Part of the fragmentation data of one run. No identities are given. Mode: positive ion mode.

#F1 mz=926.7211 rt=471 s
926.7203	100
799.6334	3
673.5154	1
672.5132	3
631.4090	1
630.4079	5
558.4468	2
504.3078	2
503.3071	2
376.2031	2
359.0226	1
355.0613	1
263.1299	2
262.1284	11
210.1335	2

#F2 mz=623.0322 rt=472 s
623.0316	100
620.5391	13
559.0141	4
558.0157	27
541.0084	8
540.0051	92
478.9878	5
477.9859	32
475.9913	19
457.9766	6
455.9822	17
415.9671	16
413.9703	14
411.9736	4
395.9598	4
393.9649	19
373.9575	4
351.9504	7
331.9458	12
329.9476	4
311.9389	4
291.9292	5
290.9165	4
289.9323	4
269.9273	4
167.9794	4
125.9647	4

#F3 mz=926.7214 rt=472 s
926.7215	100
799.6084	2
799.5475	1
672.5103	2
649.2112	1
631.4124	2
630.4146	7
573.1952	1
503.3134	2
376.2027	3
371.0992	1
355.0622	2
263.1424	1
262.1290	7
224.1496	1

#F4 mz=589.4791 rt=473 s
589.4783	100
587.4947	11
587.4581	11
587.3875	4
586.5605	19
586.4958	8
586.4370	4
547.4327	6
503.4406	2
405.2654	2
387.2384	5
373.2275	14
356.2201	4
355.2158	18
335.2499	3
334.2348	10
333.2311	44
329.1547	2
324.1873	2
323.1860	4
317.2386	3
311.2216	2
301.2082	2
291.1802	10
205.1729	5
149.1112	6
123.0918	2
105.0408	3

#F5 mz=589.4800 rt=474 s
589.4798	100
587.5571	10
587.4955	14
587.4158	3
586.5579	15
586.4889	5
586.4482	6
551.4617	2
548.4442	6
547.4318	7
544.5073	4
529.4647	2
373.2252	8
355.2135	9
335.2415	3
334.2351	13
333.2303	43
318.2384	3
317.2329	7
312.1877	3
291.1851	8
235.1125	3
210.1320	2
205.1797	3
185.0589	3
149.1099	3
119.0586	3
105.0414	3

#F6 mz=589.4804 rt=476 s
589.4799	100
587.4965	12
587.4776	12
587.3127	3
586.5563	27
586.5040	11
547.4257	7
544.4979	3
387.2421	6
373.2230	4
356.2207	3
355.2194	9
335.2440	3
334.2354	26
333.2292	64
323.1879	5
318.2392	3
317.2393	8
309.1971	4
291.1822	10
210.1325	7
205.1779	3
149.1098	3
134.0701	3
123.0136	3
105.0423	5

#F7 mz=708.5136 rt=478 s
706.5845	39
706.3726	8
705.5782	14
705.5054	9
676.5000	7
665.4631	9
664.4608	32
663.4529	72
609.4011	7
608.3965	38
607.3904	93
553.3388	9
552.3304	37
551.3267	100
497.2731	5
496.2700	25
495.2630	84
442.3234	4
440.2036	5
439.2000	10
398.2734	4
397.2995	4
209.0594	5
179.0461	3
90.0613	5

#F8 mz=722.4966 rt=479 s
720.5971	5
686.4413	28
685.4371	100
664.4589	3
663.4550	8
608.3919	6
607.3900	11
552.3298	5
551.3258	13
496.2677	4
495.2632	10

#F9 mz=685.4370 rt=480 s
685.4367	100
683.5670	1

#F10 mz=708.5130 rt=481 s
708.5145	5
706.5850	29
706.5107	4
705.5909	5
705.5318	6
705.4935	5
705.4000	4
665.4621	8
664.4564	44
663.4537	70
609.3982	9
608.3942	45
607.3918	100
553.3340	9
552.3284	54
551.3262	99
496.2648	33
495.2619	93
440.1972	5
439.1975	16
398.2709	4
207.0915	3

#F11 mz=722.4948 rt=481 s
686.4398	30
685.4369	100
664.4580	5
663.4559	8
608.3960	5
607.3906	11
552.3310	4
551.3260	13
496.2635	3
495.2628	12

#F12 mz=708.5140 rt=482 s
708.5084	5
706.5794	12
705.5668	4
687.4840	3
665.4613	9
664.4542	41
663.4536	67
609.3984	10
608.3943	43
607.3924	100
553.3316	6
552.3320	36
551.3282	94
497.2699	7
496.2689	24
495.2630	75
439.2018	16
398.2765	4
90.0595	3

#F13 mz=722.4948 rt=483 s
686.4404	33
685.4368	100
664.4587	3
663.4548	7
608.3928	5
607.3922	11
552.3314	5
551.3273	14
496.2668	4
495.2629	13

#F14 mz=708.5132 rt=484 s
708.5122	4
706.5764	18
706.5016	3
705.5906	7
705.5429	4
676.5026	3
665.4635	8
664.4610	29
663.4540	64
609.3978	9
608.3953	42
607.3937	79
553.3347	5
552.3300	41
551.3270	100
497.2701	5
496.2669	22
495.2618	78
440.2105	4
439.1996	18
90.0593	3

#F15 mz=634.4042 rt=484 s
634.4044	100
632.5313	6
632.4270	1
631.5242	7
631.4410	2
595.4089	2
593.4122	3
480.2721	11
479.2687	25
354.1704	2
353.1685	9
352.1649	41
312.1746	2
297.2667	7
250.1264	3
232.1142	6
226.0588	6
225.0575	48
211.1362	2
210.1314	16
181.0653	1
156.1170	2
124.9994	3

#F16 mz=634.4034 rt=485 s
634.4037	100
632.5791	3
632.5264	7
632.3931	2
631.5703	4
631.5253	5
631.3854	2
593.4152	4
480.2725	7
479.2702	30
353.1674	10
352.1656	49
334.1540	2
312.1690	2
297.2699	7
250.1248	2
233.1185	2
232.1153	6
226.0610	9
225.0576	61
211.1360	2
210.1324	21
156.1178	5
124.9946	4
105.0393	2
100.0810	2

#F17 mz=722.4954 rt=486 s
686.4410	31
685.4371	100
663.4551	5
608.3958	4
607.3926	9
552.3320	5
551.3271	13
496.2674	3
495.2621	11

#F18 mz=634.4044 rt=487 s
634.4035	100
632.5357	5
632.5006	5
632.3994	2
631.5114	4
594.4261	2
480.2732	8
479.2690	28
353.1691	5
352.1653	57
297.2700	7
250.1264	2
232.1151	7
226.0615	5
225.0575	53
211.1344	4
210.1311	14
156.1138	3
109.0746	2
95.0573	2

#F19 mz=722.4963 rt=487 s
720.5964	13
686.4391	28
685.4359	100
663.4514	5
608.3954	3
607.3923	6
552.3307	4
551.3271	11
495.2626	7

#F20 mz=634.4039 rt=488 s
634.4045	100
632.5785	3
632.5346	3
632.4008	2
632.3300	2
631.5519	4
631.4694	3
593.4169	3
480.2753	7
479.2691	28
355.2479	2
353.1685	8
352.1652	45
312.1678	2
297.2646	6
250.1290	3
232.1160	6
226.0603	5
225.0568	35
211.1333	5
210.1314	14
156.1175	3
124.9962	5

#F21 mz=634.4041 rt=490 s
634.4045	100
632.5334	5
632.4184	2
631.5272	4
631.4542	2
593.4188	3
564.4732	2
481.2700	2
480.2738	10
479.2695	26
377.2332	2
353.1678	7
352.1648	46
322.2133	2
297.2689	4
232.1164	10
226.0612	5
225.0576	53
210.1318	19
156.1155	2
124.9947	3
123.0170	2

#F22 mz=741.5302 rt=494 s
741.5317	100
739.6542	4
739.5757	7
739.4919	3
738.7888	3
738.6130	6
738.5657	3
738.4139	3
657.4978	2
656.4975	10
655.4940	21
569.4457	2
490.2666	7
489.2697	2
488.2713	8
325.1481	3
181.0652	2

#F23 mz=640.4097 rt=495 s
640.4091	48
638.5632	3
638.5159	6
637.5048	9
607.4327	13
606.4310	35
605.4338	38
604.4297	100
568.4551	3
347.2458	13

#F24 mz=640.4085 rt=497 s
640.4080	44
638.5250	5
637.5009	6
607.4319	9
606.4312	35
605.4330	43
604.4312	100
568.4536	4
347.2481	12

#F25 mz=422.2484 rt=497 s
422.2497	14
420.3623	4
420.3162	6
420.2717	5
419.3439	4
419.2710	4
375.2071	5
361.1737	4
323.2205	4
265.0899	4
251.1085	4
237.0916	5
233.1003	4
221.0987	4
209.0599	4
205.0677	4
181.0682	4
160.1116	9
139.0465	4
123.0149	4
115.1044	10
114.1012	100
105.0434	5
100.0862	4

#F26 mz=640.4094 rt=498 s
640.4088	44
637.5103	6
607.4333	13
606.4290	35
605.4347	45
604.4321	100
568.4538	4
348.2484	6
347.2454	12

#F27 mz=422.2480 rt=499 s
422.2487	17
420.2774	4
349.1501	4
251.1102	10
237.0970	9
221.1020	4
219.0835	5
184.1144	8
177.0676	6
167.9752	10
163.0501	5
160.1128	4
123.0146	4
121.0359	5
114.1002	100
100.0820	4

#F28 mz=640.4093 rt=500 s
640.4092	43
638.5439	3
637.5315	5
607.4321	9
606.4297	37
605.4334	45
604.4311	100
347.2483	17

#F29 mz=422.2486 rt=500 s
422.2433	18
420.2951	6
419.2638	6
378.2885	5
361.2311	4
361.1927	4
349.1514	5
335.1740	5
317.1253	4
251.1115	6
237.0960	12
193.0692	7
191.0481	6
184.1142	6
181.0618	6
167.9718	6
121.0378	5
115.1045	10
114.1006	100
100.0880	5

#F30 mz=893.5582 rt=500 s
893.5615	30
616.2615	12
615.2574	20
583.2267	4
541.2484	13
540.2437	38
539.2406	100

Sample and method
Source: Moorena bouillonii
Mass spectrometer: impact HD
Study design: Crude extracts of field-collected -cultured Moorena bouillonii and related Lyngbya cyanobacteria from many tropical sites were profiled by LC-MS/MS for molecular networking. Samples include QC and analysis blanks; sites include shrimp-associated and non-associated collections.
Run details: shrimp association: shrimp; setting: Guam; extract: dichloromethane-methanol (2:1); latitude and longitude as deposited: 13.32 N, 144.65 E; material: cyanobacterial biomass
Project: Moorena bouillonii extracts
Repository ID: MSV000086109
